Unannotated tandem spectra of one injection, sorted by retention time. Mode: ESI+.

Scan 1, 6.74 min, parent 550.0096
74.9360 | 18; 90.9511 | 30; 95.0085 | 10; 101.9959 | 9;
115.9594 | 36; 117.9585 | 14; 133.9719 | 100; 134.9704 | 20;
151.0203 | 10; 151.9828 | 12; 153.9876 | 10; 155.9818 | 12;
198.9607 | 9; 207.1177 | 8; 245.9388 | 16; 247.9328 | 28;
248.9168 | 18; 250.9106 | 9; 254.9747 | 12; 293.9322 | 9;
321.9274 | 11; 341.9370 | 11; 394.7906 | 10; 431.9459 | 13;
453.9535 | 15; 519.5186 | 9; 526.9861 | 8; 545.9739 | 11

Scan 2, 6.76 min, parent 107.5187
77.0030 | 20; 84.0164 | 15; 85.0092 | 19; 85.9466 | 8;
86.0092 | 100; 86.0325 | 15; 87.0049 | 29; 88.9543 | 12;
95.0125 | 83; 96.0091 | 13

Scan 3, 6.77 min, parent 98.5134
77.9993 | 9; 86.0075 | 5; 87.0058 | 77; 88.0063 | 4;
88.9527 | 5; 90.9487 | 43; 93.0100 | 8; 95.0109 | 5;
96.0112 | 100; 97.0104 | 13

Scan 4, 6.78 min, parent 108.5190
86.0073 | 18; 87.0056 | 100; 90.9486 | 15; 95.0131 | 14;
96.0106 | 72; 105.0141 | 16

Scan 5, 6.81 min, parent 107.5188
75.0125 | 12; 77.0029 | 10; 86.0092 | 32; 87.0059 | 19;
93.0204 | 17; 95.0130 | 100; 96.0078 | 15; 97.0086 | 11;
106.0170 | 11

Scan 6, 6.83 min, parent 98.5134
77.9997 | 4; 84.0040 | 5; 86.0088 | 7; 87.0057 | 72;
90.9491 | 35; 95.0148 | 5; 96.0103 | 100; 97.0102 | 13

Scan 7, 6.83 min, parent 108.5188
78.0007 | 10; 86.0071 | 11; 87.0053 | 83; 90.9481 | 12;
95.0130 | 11; 96.0103 | 100; 99.9494 | 7; 105.0155 | 7

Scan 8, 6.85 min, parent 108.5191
77.9995 | 6; 84.0012 | 4; 86.0079 | 19; 87.0058 | 78;
90.9477 | 7; 95.0132 | 9; 96.0109 | 100; 99.9503 | 10;
105.0144 | 14

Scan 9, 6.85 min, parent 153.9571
77.0379 | 14; 84.9600 | 14; 85.9462 | 16; 88.9542 | 20;
90.9488 | 100; 98.9735 | 18; 107.9519 | 7; 108.9608 | 23;
112.9583 | 18; 113.9622 | 18; 116.9699 | 5; 118.9436 | 16;
120.0575 | 13; 122.0318 | 16; 125.0139 | 14; 131.9753 | 25;
133.9550 | 19; 136.9321 | 18; 149.9847 | 13

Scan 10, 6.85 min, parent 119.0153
74.9532 | 34; 76.9352 | 100; 84.9615 | 22; 85.9457 | 25;
88.9547 | 35; 90.9458 | 48; 91.0568 | 29; 93.9537 | 30;
94.0170 | 33; 94.9428 | 70; 96.9959 | 26; 97.9481 | 13;
101.9499 | 38; 102.9285 | 33; 108.9597 | 26; 115.9648 | 23;
116.0561 | 16

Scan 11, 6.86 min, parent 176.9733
84.9612 | 53; 88.0203 | 16; 88.9540 | 16; 90.9497 | 64;
91.0555 | 100; 91.9478 | 16; 95.0107 | 22; 97.0104 | 30;
97.9690 | 13; 102.9708 | 24; 107.9477 | 18; 108.9623 | 21;
109.9789 | 31; 112.9119 | 20; 113.9645 | 16; 115.9829 | 22;
118.9669 | 42; 124.9783 | 12; 125.0239 | 14; 125.9600 | 13;
128.9526 | 23; 131.0030 | 13; 149.0107 | 43; 152.9088 | 17;
152.9703 | 15; 153.9580 | 72; 159.9685 | 23; 170.9637 | 14

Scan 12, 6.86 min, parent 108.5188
86.0082 | 13; 87.0057 | 74; 90.9493 | 10; 95.0140 | 13;
96.0106 | 100; 99.9499 | 6; 105.0175 | 4

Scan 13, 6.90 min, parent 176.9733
84.9606 | 52; 89.9666 | 13; 90.9485 | 86; 91.0563 | 100;
91.9488 | 16; 95.0102 | 18; 98.9756 | 24; 106.9630 | 14;
107.0600 | 13; 107.9515 | 29; 108.9597 | 56; 112.9954 | 25;
114.9723 | 19; 117.9356 | 12; 118.9413 | 13; 124.9975 | 15;
125.9573 | 15; 129.9796 | 13; 131.9771 | 45; 134.9800 | 12;
135.0053 | 12; 135.9480 | 55; 146.9607 | 36; 147.9661 | 25;
149.0182 | 29; 149.9881 | 14; 159.0633 | 14; 167.0256 | 12

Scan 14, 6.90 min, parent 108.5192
86.0073 | 12; 87.0058 | 100; 90.9504 | 8; 95.0127 | 15;
96.0110 | 94; 99.9488 | 16; 105.0148 | 12

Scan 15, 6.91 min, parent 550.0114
90.9498 | 38; 92.9500 | 13; 100.9452 | 14; 101.9992 | 13;
108.9606 | 27; 113.9636 | 13; 115.9612 | 61; 118.9468 | 12;
129.9921 | 13; 133.9709 | 100; 151.9797 | 28; 208.9339 | 16;
236.9602 | 16; 245.9365 | 25; 246.9359 | 14; 247.9333 | 50;
250.9209 | 14; 292.8340 | 13; 321.9239 | 16; 342.8555 | 15;
380.8689 | 13; 431.4987 | 12; 433.9500 | 14; 453.9584 | 16;
526.8494 | 15; 526.9981 | 50; 528.1037 | 16; 541.0096 | 16

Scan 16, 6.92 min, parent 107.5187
84.0180 | 14; 85.0091 | 11; 85.0492 | 9; 86.0083 | 100;
87.0056 | 12; 88.9523 | 16; 89.9635 | 7; 91.0565 | 9;
93.0202 | 24; 95.0142 | 40

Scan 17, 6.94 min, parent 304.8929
90.9491 | 17; 93.0423 | 18; 100.9444 | 16; 111.8685 | 27;
113.8732 | 29; 114.9238 | 14; 127.8629 | 22; 163.8889 | 23;
177.8664 | 21; 180.8901 | 15; 185.9220 | 17; 190.8780 | 21;
191.8814 | 16; 195.8724 | 25; 197.8962 | 15; 198.9014 | 25;
200.8706 | 19; 208.8808 | 48; 209.8899 | 24; 213.8855 | 25;
214.1281 | 17; 215.9009 | 82; 218.8682 | 15; 226.8949 | 44;
231.8987 | 17; 233.9094 | 15; 234.8833 | 15; 253.8771 | 100

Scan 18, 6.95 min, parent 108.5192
86.0088 | 10; 87.0054 | 100; 90.9500 | 16; 95.0121 | 11;
96.0107 | 100; 99.9495 | 7; 105.0153 | 17

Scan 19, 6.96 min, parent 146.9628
74.9538 | 5; 85.0649 | 10; 90.9495 | 10; 91.0566 | 9;
92.9395 | 8; 93.0394 | 8; 95.0507 | 11; 97.0062 | 5;
101.0020 | 13; 101.9890 | 12; 103.0509 | 6; 108.9602 | 14;
114.9696 | 9; 116.0596 | 8; 118.0885 | 8; 121.9644 | 7;
123.9652 | 100; 124.0172 | 14; 125.9584 | 7; 126.9565 | 9;
127.0401 | 8; 130.9662 | 9; 131.9754 | 7; 133.9650 | 8;
136.9455 | 6; 138.9903 | 12; 142.0253 | 18; 142.9862 | 7

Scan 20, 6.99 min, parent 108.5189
77.9999 | 6; 86.0081 | 9; 87.0054 | 75; 90.9500 | 8;
95.0131 | 11; 96.0108 | 100; 99.9488 | 9; 105.0164 | 7

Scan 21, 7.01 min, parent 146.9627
77.9437 | 7; 79.0008 | 17; 80.9922 | 12; 84.0436 | 11;
88.9514 | 11; 90.9488 | 48; 90.9909 | 13; 96.9399 | 10;
97.0095 | 24; 99.9530 | 11; 101.9692 | 14; 105.9550 | 16;
107.9501 | 16; 108.9568 | 15; 113.9651 | 13; 114.9720 | 19;
122.0196 | 25; 123.9666 | 100; 124.0154 | 24; 125.0037 | 9;
126.9657 | 9; 130.0380 | 15; 131.0607 | 11; 131.9747 | 18;
133.9619 | 18; 136.9583 | 9; 137.9895 | 12; 146.9591 | 23

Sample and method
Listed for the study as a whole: Mus musculus, Trypanosoma cruzi
Acquired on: maXis
Study: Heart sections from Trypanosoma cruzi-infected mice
